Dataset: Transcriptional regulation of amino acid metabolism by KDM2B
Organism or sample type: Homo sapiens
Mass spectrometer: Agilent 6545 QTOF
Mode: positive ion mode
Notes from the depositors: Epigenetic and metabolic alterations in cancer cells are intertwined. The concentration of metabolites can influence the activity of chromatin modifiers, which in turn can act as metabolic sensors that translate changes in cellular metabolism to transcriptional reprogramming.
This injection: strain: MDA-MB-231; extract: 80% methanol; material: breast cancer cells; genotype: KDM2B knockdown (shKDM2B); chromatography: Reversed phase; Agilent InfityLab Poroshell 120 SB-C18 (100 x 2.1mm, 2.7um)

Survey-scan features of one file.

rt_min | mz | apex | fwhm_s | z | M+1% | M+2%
13.56 | 268.1532 | 2.4e5 | 6 | - | - | -
13.56 | 262.1795 | 2.0e5 | 6 | - | - | -
13.57 | 235.1686 | 2.3e5 | 23 | - | - | -
13.57 | 296.1845 | 1.9e5 | 6 | - | - | -
13.58 | 183.1373 | 1.1e6 | 6 | 1 | 14 | -
13.58 | 251.1269 | 8.6e5 | 4 | 1 | 14 | -
13.58 | 487.2072 | 6.3e5 | 6 | 1 | 26 | -
13.58 | 504.2332 | 6.3e5 | 6 | 1 | 28 | -
13.58 | 137.1321 | 3.5e5 | 12 | - | - | -
13.58 | 532.2648 | 2.5e5 | 6 | 1 | 29 | -
13.58 | 215.1635 | 2.3e5 | 10 | - | - | -
13.59 | 426.2761 | 7.3e5 | 5 | 2 | 45 | -
13.59 | 851.5439 | 1.6e5 | 5 | 1 | 45 | -
13.63 | 293.1737 | 2.8e5 | 6 | - | - | -
13.63 | 213.1480 | 2.3e5 | 4 | - | - | -
13.63 | 418.2426 | 1.8e5 | 6 | - | - | -
13.63 | 227.1273 | 1.6e5 | 3 | - | - | -
13.64 | 300.3249 | 1.1e6 | 5 | 1 | 21 | -
13.64 | 285.2054 | 4.2e5 | 6 | - | - | -
13.64 | 255.1221 | 3.5e5 | 4 | 1 | 16 | -
13.64 | 330.2626 | 3.5e5 | 6 | - | - | -
13.64 | 328.2111 | 2.8e5 | 6 | - | - | -
13.64 | 209.1168 | 2.3e5 | 3 | - | - | -
13.64 | 333.1658 | 2.3e5 | 4 | - | - | -
13.64 | 181.1584 | 2.0e5 | 5 | - | - | -
13.64 | 234.2054 | 1.9e5 | 4 | - | - | -
13.64 | 398.2529 | 1.7e5 | 5 | - | - | -
13.64 | 242.2296 | 1.7e5 | 4 | - | - | -
13.65 | 267.1948 | 4.9e5 | 6 | - | - | -
13.65 | 302.2317 | 4.8e5 | 7 | 1 | 19 | -
13.65 | 354.2267 | 3.1e5 | 4 | - | - | -
13.65 | 288.1950 | 2.2e5 | 44 | - | - | -
13.66 | 294.2266 | 2.3e5 | 5 | - | - | -
13.66 | 161.0957 | 1.8e5 | 8 | - | - | -
13.68 | 792.4948 | 1.4e6 | 4 | 2 | 86 | -
13.68 | 528.6669 | 9.9e5 | 5 | 3 | 112 | -
13.68 | 821.5333 | 4.9e5 | 4 | 1 | 48 | 12
13.68 | 237.1115 | 3.1e5 | 4 | - | - | -
13.69 | 785.4899 | 1.2e6 | 5 | 2 | 89 | -
13.69 | 523.9944 | 4.7e5 | 5 | 3 | 75 | -
13.69 | 94.0654 | 2.0e5 | 47 | - | - | -
13.69 | 286.2731 | 1.9e5 | 8 | - | - | -
13.70 | 193.1219 | 4.4e5 | 5 | - | - | -
13.70 | 246.1514 | 3.4e5 | 6 | 1 | 14 | -
13.70 | 224.1635 | 1.9e5 | 4 | - | - | -
13.71 | 207.1376 | 8.0e5 | 5 | 1 | 12 | -
13.71 | 239.1996 | 3.4e5 | 8 | - | - | -
13.72 | 349.1058 | 3.2e5 | 5 | 1 | 22 | -
13.73 | 303.2633 | 4.2e5 | 4 | - | - | -
13.75 | 240.1950 | 5.4e5 | 5 | - | - | -
13.75 | 228.2679 | 4.0e5 | 3 | - | - | -
13.76 | 427.2461 | 1.5e5 | 4 | - | - | -
13.77 | 770.4819 | 4.1e5 | 4 | 2 | 94 | -
13.77 | 104.1071 | 2.8e5 | 6 | - | - | -
13.77 | 342.1900 | 2.5e5 | 6 | - | - | -
13.78 | 231.1581 | 2.7e5 | 5 | - | - | -
13.78 | 513.9921 | 2.5e5 | 5 | 3 | 99 | -
13.78 | 248.1846 | 1.8e5 | 6 | - | - | -
13.78 | 283.2625 | 1.8e5 | 59 | - | - | -
13.79 | 185.1530 | 2.3e5 | 41 | - | - | -
13.79 | 387.1217 | 1.7e5 | 5 | - | - | -
13.81 | 312.2162 | 9.3e5 | 6 | 1 | 19 | -
13.81 | 340.2472 | 5.3e5 | 5 | 1 | 20 | -
13.82 | 334.2211 | 1.5e6 | 4 | 1 | 17 | -
13.82 | 317.1948 | 1.1e6 | 4 | - | - | -
13.82 | 201.1267 | 6.9e5 | 5 | 1 | 15 | -
13.82 | 318.2798 | 4.3e5 | 4 | 1 | 18 | -
13.82 | 362.2523 | 4.2e5 | 6 | 1 | 19 | -
13.82 | 166.9846 | 3.5e5 | 23 | - | - | -
13.82 | 331.2106 | 2.7e5 | 4 | - | - | -
13.82 | 104.0755 | 1.9e5 | 7 | - | - | -
13.83 | 925.5842 | 5.5e5 | 5 | 1 | 47 | 20
13.83 | 233.1739 | 2.9e5 | 4 | - | - | -
13.83 | 250.2005 | 1.7e5 | 5 | - | - | -
13.83 | 215.1820 | 1.7e5 | 17 | - | - | -
13.84 | 209.1531 | 3.2e5 | 6 | 1 | 15 | -
13.86 | 249.1478 | 3.4e5 | 5 | - | - | -
13.88 | 284.1852 | 4.8e5 | 5 | - | - | -
13.88 | 272.2573 | 4.5e5 | 6 | 1 | 19 | -
13.88 | 193.1219 | 4.0e5 | 6 | - | - | -
13.89 | 107.0493 | 4.1e5 | 5 | - | - | -
13.89 | 534.3416 | 2.8e5 | 4 | 3 | 102 | -
13.89 | 221.1166 | 2.1e5 | 6 | - | - | -
13.90 | 254.1740 | 1.4e6 | 5 | - | - | -
13.90 | 225.0902 | 8.5e5 | 5 | - | - | -
13.90 | 352.0803 | 4.3e5 | 4 | 1 | 16 | -
13.90 | 537.2174 | 2.7e5 | 6 | 1 | 27 | -
13.90 | 205.1216 | 2.6e5 | 6 | - | - | -
13.90 | 310.1998 | 2.2e5 | 5 | - | - | -
13.90 | 443.1115 | 2.0e5 | 5 | 1 | 29 | -
13.90 | 520.1924 | 1.9e5 | 6 | 1 | 27 | -
13.91 | 282.1694 | 7.4e5 | 4 | - | - | -
13.91 | 242.2109 | 2.4e5 | 4 | - | - | -
13.92 | 523.9942 | 1.2e6 | 4 | 3 | 85 | -
13.93 | 243.1945 | 4.7e5 | 6 | - | - | -
13.93 | 229.1792 | 4.0e5 | 8 | - | - | -
13.93 | 478.2057 | 3.6e5 | 5 | 1 | 29 | -
13.93 | 346.1274 | 2.1e5 | 5 | - | - | -
13.95 | 260.1848 | 1.2e6 | 5 | 1 | 11 | -
13.95 | 201.1267 | 5.4e5 | 4 | 1 | 12 | 9
13.95 | 197.1530 | 3.9e5 | 27 | - | - | -
13.95 | 227.1996 | 2.5e5 | 10 | - | - | -
13.96 | 151.1476 | 3.1e5 | 6 | - | - | -
13.97 | 235.1319 | 4.8e5 | 4 | - | - | -
13.97 | 161.0593 | 2.3e5 | 5 | - | - | -
13.98 | 288.2889 | 3.8e5 | 10 | - | - | -
13.98 | 338.1585 | 2.7e5 | 4 | - | - | -
13.98 | 287.2680 | 2.6e5 | 4 | - | - | -
13.98 | 104.0755 | 1.9e5 | 4 | - | - | -
13.99 | 271.2259 | 1.8e5 | 5 | - | - | -
13.99 | 215.1634 | 1.7e5 | 3 | - | - | -
13.99 | 139.1113 | 1.5e5 | 96 | - | - | -
14.00 | 240.1948 | 1.7e5 | 6 | - | - | -
14.00 | 314.1956 | 1.5e5 | 6 | - | - | -
14.02 | 277.2000 | 1.1e6 | 4 | 1 | 14 | -
14.02 | 322.2577 | 5.7e5 | 5 | 1 | 16 | -
14.02 | 280.1873 | 3.9e5 | 4 | - | - | -
14.02 | 267.1947 | 2.3e5 | 4 | - | - | -
14.03 | 318.2263 | 2.4e5 | 12 | 1 | 17 | -
14.03 | 185.1530 | 1.9e5 | 8 | - | - | -
14.04 | 271.1899 | 2.9e5 | 3 | - | - | -
14.04 | 316.2473 | 2.7e5 | 5 | - | - | -
14.04 | 177.0065 | 1.8e5 | 89 | - | - | -
14.04 | 183.1738 | 1.6e5 | 6 | - | - | -
14.05 | 105.0718 | 8.6e5 | 60 | - | - | -
14.06 | 104.1070 | 6.1e5 | 3 | - | - | -
14.06 | 288.2519 | 3.5e5 | 5 | - | - | -
14.06 | 347.2685 | 2.3e5 | 5 | - | - | -
14.06 | 471.1074 | 1.4e5 | 6 | - | - | -
14.07 | 200.2365 | 1.4e6 | 4 | 1 | 13 | -
14.07 | 285.2893 | 9.0e5 | 4 | 1 | 16 | -
14.09 | 298.2733 | 2.3e5 | 6 | - | - | -
14.09 | 185.1644 | 1.7e5 | 7 | - | - | -
14.10 | 337.1040 | 1.3e6 | 4 | 1 | 25 | -
14.10 | 94.0416 | 9.1e5 | 5 | - | - | -
14.10 | 181.0377 | 7.1e5 | 193 | - | - | -
14.10 | 388.2107 | 6.7e5 | 4 | 1 | 26 | -
14.10 | 402.1907 | 6.3e5 | 4 | 1 | 27 | -
14.10 | 346.1643 | 4.0e5 | 4 | - | - | -
14.10 | 358.1643 | 3.3e5 | 4 | 1 | 26 | -
14.10 | 271.2737 | 2.9e5 | 3 | - | - | -
14.10 | 646.2646 | 2.7e5 | 3 | - | - | -
14.11 | 533.3240 | 6.8e5 | 5 | 1 | 32 | -
14.13 | 245.1742 | 9.6e5 | 4 | - | - | -
14.13 | 186.2210 | 4.5e5 | 4 | - | - | -
14.13 | 267.1559 | 2.6e5 | 4 | - | - | -
14.13 | 227.1632 | 2.0e5 | 4 | - | - | -
14.14 | 259.1897 | 9.2e5 | 4 | - | - | -
14.14 | 294.2051 | 8.2e5 | 4 | - | - | -
14.14 | 129.1271 | 6.8e5 | 4 | - | - | -
14.14 | 221.1167 | 6.3e5 | 4 | 1 | 18 | -
14.14 | 277.1793 | 4.4e5 | 5 | - | - | -
14.14 | 322.2372 | 3.5e5 | 4 | - | - | -
14.14 | 450.2682 | 2.0e5 | 8 | 1 | 22 | -
14.14 | 181.1583 | 1.7e5 | 11 | - | - | -
14.14 | 287.2208 | 1.4e5 | 6 | - | - | -
14.16 | 301.2846 | 6.2e5 | 4 | - | - | -
14.16 | 253.1789 | 3.1e5 | 6 | - | - | -
14.17 | 288.2890 | 1.0e6 | 5 | - | - | -
14.18 | 426.1322 | 9.9e5 | 4 | 1 | 25 | -
14.18 | 265.1786 | 6.2e5 | 5 | 1 | 18 | -
14.18 | 203.1421 | 2.1e5 | 4 | - | - | -
14.19 | 191.1420 | 3.7e5 | 4 | - | - | -
14.20 | 209.1530 | 4.5e5 | 6 | - | - | -
14.20 | 357.3102 | 2.3e5 | 5 | - | - | -
14.20 | 280.1873 | 2.3e5 | 6 | - | - | -
14.21 | 251.1270 | 1.3e6 | 5 | 1 | 17 | -
14.21 | 226.1795 | 1.3e6 | 6 | 1 | 14 | -
14.21 | 199.1690 | 1.1e6 | 3 | 1 | 14 | -
14.21 | 270.3142 | 9.8e5 | 3 | 1 | 21 | -
14.21 | 111.1168 | 5.7e5 | 9 | - | - | -
14.21 | 217.1792 | 5.5e5 | 8 | - | - | -
14.21 | 177.0540 | 3.5e5 | 4 | - | - | -
14.21 | 296.1846 | 3.0e5 | 4 | - | - | -
14.21 | 289.2476 | 1.7e5 | 27 | - | - | -
14.23 | 150.0150 | 1.5e5 | 83 | - | - | -
14.24 | 287.1400 | 6.5e5 | 6 | - | - | -
14.24 | 346.3094 | 4.1e5 | 4 | 1 | 23 | -
14.24 | 267.2673 | 1.7e5 | 15 | - | - | -
14.24 | 319.1663 | 1.6e5 | 6 | - | - | -
14.24 | 255.1946 | 1.5e5 | 4 | - | - | -
14.24 | 458.2333 | 1.4e5 | 4 | - | - | -
14.25 | 490.2791 | 5.8e5 | 4 | 1 | 35 | -
14.25 | 488.3006 | 4.9e5 | 4 | 1 | 29 | -
14.25 | 252.1711 | 2.6e5 | 4 | - | - | -
14.25 | 502.2794 | 2.4e5 | 4 | 1 | 47 | 55
14.25 | 256.2624 | 2.4e5 | 5 | - | - | -
14.25 | 486.2648 | 2.3e5 | 4 | 1 | 30 | -
14.28 | 219.1735 | 1.8e5 | 52 | - | - | -
14.30 | 220.1454 | 2.4e5 | 5 | - | - | -
14.33 | 288.1950 | 2.3e5 | 10 | - | - | -
14.33 | 246.2057 | 2.0e5 | 26 | - | - | -
14.33 | 309.0912 | 1.8e5 | 5 | - | - | -
14.33 | 256.2262 | 1.4e5 | 4 | - | - | -
14.35 | 117.1022 | 3.3e5 | 11 | - | - | -
14.35 | 285.2051 | 2.5e5 | 10 | - | - | -
14.37 | 133.0792 | 1.4e6 | 94 | - | - | -
14.37 | 267.1948 | 2.3e5 | 6 | - | - | -
14.37 | 181.1583 | 1.5e5 | 4 | - | - | -
14.38 | 322.1644 | 2.5e5 | 5 | - | - | -
14.38 | 237.1842 | 2.1e5 | 13 | 1 | 14 | -
14.38 | 111.0804 | 1.8e5 | 29 | - | - | -
14.39 | 359.2415 | 2.2e5 | 6 | - | - | -
14.40 | 191.1535 | 1.4e5 | 18 | - | - | -
14.41 | 321.1113 | 1.4e5 | 5 | - | - | -
14.42 | 199.1797 | 6.8e5 | 122 | - | - | -
14.42 | 392.2534 | 4.9e5 | 4 | 1 | 27 | -
14.42 | 409.2807 | 4.5e5 | 4 | 1 | 24 | -
14.42 | 437.3105 | 2.2e5 | 4 | - | - | -
14.44 | 260.1849 | 6.9e5 | 6 | 1 | 12 | -
14.44 | 338.2315 | 5.2e5 | 4 | 1 | 19 | -
14.44 | 229.1430 | 2.9e5 | 3 | - | - | -
14.44 | 426.3200 | 2.8e5 | 4 | 1 | 22 | -
14.44 | 391.2827 | 2.5e5 | 8 | - | - | -
14.45 | 330.2626 | 5.4e5 | 15 | 1 | 24 | -
14.45 | 287.2207 | 3.3e5 | 7 | - | - | -
14.45 | 213.1841 | 2.9e5 | 60 | - | - | -
14.45 | 151.1476 | 1.8e5 | 11 | - | - | -
14.45 | 176.0928 | 1.5e5 | 112 | - | - | -
14.47 | 225.1951 | 1.0e6 | 27 | - | - | -
14.47 | 302.1956 | 2.2e5 | 6 | - | - | -
14.48 | 185.1530 | 5.3e5 | 6 | - | - | -
14.49 | 254.2105 | 6.5e5 | 4 | - | - | -
14.49 | 317.2792 | 4.0e5 | 5 | - | - | -
14.49 | 167.1427 | 2.6e5 | 5 | - | - | -
14.49 | 202.1797 | 2.3e5 | 5 | - | - | -
14.49 | 229.1793 | 1.6e5 | 7 | - | - | -
14.51 | 311.2323 | 2.0e5 | 4 | - | - | -
14.51 | 353.2217 | 1.8e5 | 6 | 1 | 28 | -
14.52 | 506.2018 | 3.0e5 | 4 | 1 | 26 | -
14.52 | 231.1372 | 2.5e5 | 4 | - | - | -
14.52 | 288.1950 | 2.1e5 | 11 | - | - | -
14.53 | 370.2573 | 2.9e5 | 5 | - | - | -
14.53 | 348.1428 | 2.5e5 | 4 | - | - | -
14.54 | 220.2050 | 5.0e5 | 5 | - | - | -
14.54 | 331.1164 | 2.5e5 | 5 | - | - | -
14.54 | 227.1995 | 2.1e5 | 20 | - | - | -
14.54 | 407.1120 | 1.4e5 | 6 | - | - | -
14.55 | 233.1525 | 2.3e5 | 8 | - | - | -
14.55 | 304.2475 | 1.5e5 | 15 | - | - | -
14.55 | 250.1795 | 1.5e5 | 5 | - | - | -
14.57 | 437.0310 | 2.3e5 | 4 | - | - | -
14.58 | 191.1786 | 2.5e5 | 3 | - | - | -
14.58 | 350.0776 | 2.1e5 | 5 | - | - | -
14.58 | 318.2262 | 2.1e5 | 15 | - | - | -
14.59 | 478.2636 | 5.7e5 | 6 | 1 | 24 | -
14.59 | 271.2259 | 4.7e5 | 5 | - | - | -
14.59 | 183.1738 | 1.9e5 | 20 | - | - | -
14.59 | 302.2678 | 1.7e5 | 10 | - | - | -
14.59 | 239.1995 | 1.5e5 | 6 | - | - | -
14.60 | 310.1998 | 1.2e6 | 5 | - | - | -
14.60 | 443.1116 | 3.3e5 | 5 | 1 | 29 | -
14.60 | 282.2055 | 3.3e5 | 4 | - | - | -
14.60 | 265.1786 | 2.7e5 | 6 | - | - | -
14.60 | 338.2312 | 1.7e5 | 5 | - | - | -
14.61 | 259.1897 | 3.4e5 | 5 | - | - | -
14.61 | 245.1742 | 2.9e5 | 4 | - | - | -
14.61 | 104.1070 | 2.9e5 | 6 | - | - | -
14.61 | 286.2365 | 2.3e5 | 6 | - | - | -
14.62 | 154.0496 | 1.7e5 | 6 | - | - | -
14.64 | 261.1795 | 2.3e5 | 4 | - | - | -
14.64 | 227.2109 | 2.1e5 | 8 | - | - | -
14.65 | 109.1012 | 3.3e5 | 196 | - | - | -
14.65 | 347.3262 | 1.9e5 | 4 | - | - | -
14.66 | 239.2109 | 3.4e5 | 7 | - | - | -
14.66 | 375.3003 | 3.1e5 | 4 | - | - | -
14.66 | 210.1846 | 2.1e5 | 6 | - | - | -
14.66 | 221.1527 | 1.7e5 | 11 | - | - | -
14.67 | 336.1037 | 3.3e5 | 5 | 1 | 24 | -
14.67 | 332.2781 | 1.5e5 | 27 | - | - | -
14.67 | 165.0917 | 1.4e5 | 16 | - | - | -
14.68 | 309.2048 | 4.9e5 | 5 | - | - | -
14.68 | 256.2262 | 3.3e5 | 6 | - | - | -
14.68 | 319.0772 | 1.4e5 | 4 | - | - | -
14.69 | 233.1889 | 1.4e6 | 4 | 1 | 17 | -
14.69 | 442.2789 | 5.2e5 | 4 | 1 | 27 | -
14.69 | 315.2521 | 1.9e5 | 13 | - | - | -
14.71 | 430.8876 | 9.3e5 | 4 | 1 | 10 | 79
14.71 | 447.9142 | 8.1e5 | 3 | 1 | 9 | 85
14.71 | 355.1485 | 5.3e5 | 4 | 1 | 18 | -
14.71 | 428.8904 | 4.9e5 | 5 | - | - | -
14.71 | 445.9160 | 3.6e5 | 5 | - | - | -
14.71 | 434.8810 | 3.3e5 | 3 | - | - | -
14.71 | 399.1203 | 3.3e5 | 4 | 1 | 31 | -
14.71 | 451.9080 | 3.0e5 | 3 | - | - | -
14.71 | 475.9445 | 2.4e5 | 3 | - | - | -
14.71 | 372.1752 | 1.7e5 | 4 | - | - | -
14.71 | 477.9423 | 1.7e5 | 5 | - | - | -
14.72 | 243.1945 | 9.9e5 | 10 | - | - | -
14.72 | 219.1950 | 6.5e5 | 5 | 1 | 14 | -
14.72 | 306.1616 | 2.6e5 | 5 | - | - | -
14.72 | 107.0702 | 2.1e5 | 5 | - | - | -
14.72 | 264.2522 | 1.9e5 | 4 | - | - | -
14.73 | 257.2102 | 1.2e6 | 5 | - | - | -
14.73 | 236.2214 | 5.9e5 | 4 | - | - | -
14.73 | 288.2523 | 2.8e5 | 6 | - | - | -
14.73 | 255.1946 | 2.0e5 | 36 | - | - | -
14.73 | 279.2312 | 1.6e5 | 13 | - | - | -
14.74 | 311.2322 | 5.2e5 | 4 | 1 | 18 | -
14.74 | 260.2212 | 4.8e5 | 9 | 1 | 12 | -
14.74 | 191.1786 | 3.0e5 | 4 | - | - | -
14.74 | 209.1892 | 2.5e5 | 5 | - | - | -
14.74 | 606.3481 | 1.6e5 | 4 | - | - | -
14.75 | 153.1271 | 2.4e5 | 19 | - | - | -
14.75 | 256.1900 | 1.5e5 | 3 | - | - | -
14.75 | 130.9874 | 1.5e5 | 12 | - | - | -
14.76 | 163.1326 | 2.1e5 | 67 | - | - | -
14.76 | 197.1895 | 1.7e5 | 6 | - | - | -
14.78 | 299.2207 | 3.3e5 | 5 | - | - | -
14.79 | 271.1316 | 1.1e6 | 4 | 1 | 17 | -
14.79 | 294.2050 | 8.6e5 | 4 | - | - | -
14.79 | 289.0847 | 3.5e5 | 4 | - | - | -
14.79 | 302.2317 | 3.1e5 | 6 | 1 | 18 | -
14.79 | 221.1166 | 2.9e5 | 5 | - | - | -
14.79 | 322.2370 | 2.5e5 | 4 | - | - | -
14.80 | 262.2007 | 6.6e5 | 6 | 1 | 12 | -
14.80 | 267.1948 | 4.8e5 | 8 | 1 | 17 | -
14.80 | 285.2051 | 4.1e5 | 7 | - | - | -
14.80 | 111.1169 | 1.8e5 | 3 | - | - | -
14.81 | 211.1688 | 6.5e5 | 9 | 1 | 13 | -
14.81 | 376.2687 | 4.9e5 | 8 | 1 | 24 | -
14.81 | 310.1998 | 3.7e5 | 6 | - | - | -
14.81 | 348.2368 | 1.5e5 | 12 | - | - | -
14.82 | 320.2425 | 2.9e5 | 8 | - | - | -
14.82 | 269.2100 | 2.5e5 | 5 | - | - | -
14.82 | 359.2414 | 2.3e5 | 9 | - | - | -
14.83 | 272.2573 | 2.1e5 | 4 | - | - | -
14.85 | 335.1953 | 4.8e5 | 4 | 1 | 26 | -
14.85 | 352.2219 | 4.2e5 | 4 | - | - | -
14.85 | 380.2531 | 1.9e5 | 4 | - | - | -
14.85 | 205.1577 | 1.5e5 | 4 | - | - | -
14.86 | 483.1429 | 1.1e6 | 5 | 1 | 30 | 5
14.86 | 287.2207 | 5.8e5 | 5 | - | - | -
14.86 | 276.2162 | 5.0e5 | 4 | - | - | -
14.86 | 262.2370 | 2.7e5 | 4 | - | - | -
14.86 | 259.1897 | 2.6e5 | 5 | - | - | -
14.86 | 273.2054 | 2.4e5 | 5 | - | - | -
14.87 | 324.2158 | 2.0e5 | 6 | - | - | -
14.87 | 181.1583 | 1.4e5 | 32 | - | - | -
14.88 | 249.1840 | 2.2e5 | 8 | - | - | -
14.88 | 322.2000 | 1.6e5 | 5 | - | - | -
14.89 | 297.2412 | 3.1e5 | 19 | 1 | 23 | -
14.90 | 269.2582 | 4.5e5 | 8 | 1 | 17 | -
14.90 | 104.1070 | 4.3e5 | 6 | - | - | -
14.93 | 291.1948 | 2.7e5 | 6 | - | - | -
14.93 | 302.1381 | 2.6e5 | 4 | - | - | -
14.94 | 349.1058 | 1.4e6 | 4 | 1 | 24 | 4
14.94 | 354.2837 | 3.9e5 | 4 | 1 | 22 | -
14.95 | 236.0734 | 4.8e5 | 91 | - | - | -
14.96 | 240.2311 | 2.8e5 | 4 | - | - | -
14.96 | 272.2212 | 2.2e5 | 6 | - | - | -
14.96 | 279.1582 | 1.4e5 | 13 | - | - | -
14.97 | 421.1271 | 3.3e5 | 4 | 1 | 27 | -
14.97 | 283.2619 | 2.2e5 | 3 | - | - | -
14.97 | 198.1849 | 1.5e5 | 11 | - | - | -
14.99 | 294.2052 | 9.9e5 | 5 | - | - | -
14.99 | 221.1167 | 8.6e5 | 5 | 1 | 16 | -
15.00 | 203.1060 | 1.1e6 | 5 | 1 | 15 | -
15.00 | 322.2372 | 4.3e5 | 4 | 1 | 20 | -
15.00 | 293.1739 | 3.0e5 | 6 | - | - | -
15.00 | 238.1427 | 2.5e5 | 5 | - | - | -
15.01 | 239.2109 | 1.1e6 | 10 | - | - | -
15.01 | 358.2943 | 2.0e5 | 22 | - | - | -
15.02 | 344.1037 | 1.2e6 | 4 | 1 | 21 | -
15.02 | 313.2366 | 4.5e5 | 14 | 1 | 17 | -
15.02 | 269.2102 | 3.9e5 | 6 | - | - | -
15.02 | 400.1657 | 2.9e5 | 4 | 1 | 35 | -
15.02 | 130.9873 | 1.8e5 | 17 | - | - | -
15.03 | 315.2521 | 1.7e5 | 3 | - | - | -
15.03 | 332.2781 | 1.6e5 | 5 | - | - | -
15.04 | 283.2733 | 3.8e5 | 4 | - | - | -
15.04 | 262.2370 | 1.5e5 | 4 | - | - | -
15.06 | 302.3041 | 1.1e6 | 5 | 1 | 18 | -
15.06 | 270.2416 | 4.3e5 | 6 | - | - | -
15.07 | 305.1733 | 6.0e5 | 7 | 1 | 23 | -
15.07 | 404.2634 | 4.6e5 | 5 | 1 | 28 | -
15.07 | 322.2002 | 3.9e5 | 8 | - | - | -
15.07 | 350.2315 | 1.5e5 | 6 | - | - | -
15.07 | 498.3046 | 1.4e5 | 3 | - | - | -
15.08 | 117.0909 | 3.0e5 | 101 | - | - | -
15.09 | 234.1613 | 1.0e6 | 4 | - | - | -
15.09 | 274.2366 | 3.7e5 | 3 | - | - | -
15.09 | 329.1522 | 2.8e5 | 4 | - | - | -
15.09 | 336.1036 | 2.6e5 | 5 | - | - | -
15.09 | 360.1493 | 2.0e5 | 11 | - | - | -
15.10 | 332.1187 | 1.3e6 | 40 | - | - | -
15.10 | 301.1764 | 1.1e6 | 4 | 1 | 16 | -
15.10 | 167.0699 | 9.6e5 | 3 | 1 | 12 | -
15.10 | 365.1402 | 5.5e5 | 4 | 1 | 20 | -
15.10 | 379.1187 | 5.1e5 | 4 | 1 | 15 | -
15.10 | 620.3624 | 4.4e5 | 4 | 1 | 35 | -
15.10 | 310.2362 | 3.0e5 | 5 | - | - | -
15.10 | 363.1465 | 2.7e5 | 4 | - | - | -
15.10 | 366.2626 | 2.1e5 | 4 | - | - | -
15.10 | 224.0620 | 1.7e5 | 36 | - | - | -
15.10 | 183.1009 | 1.4e5 | 37 | - | - | -
15.11 | 253.2151 | 1.8e5 | 19 | - | - | -
15.11 | 517.3302 | 1.6e5 | 4 | 1 | 48 | -
15.14 | 223.0630 | 1.0e6 | 43 | - | - | -
15.14 | 343.1529 | 5.4e5 | 5 | - | - | -
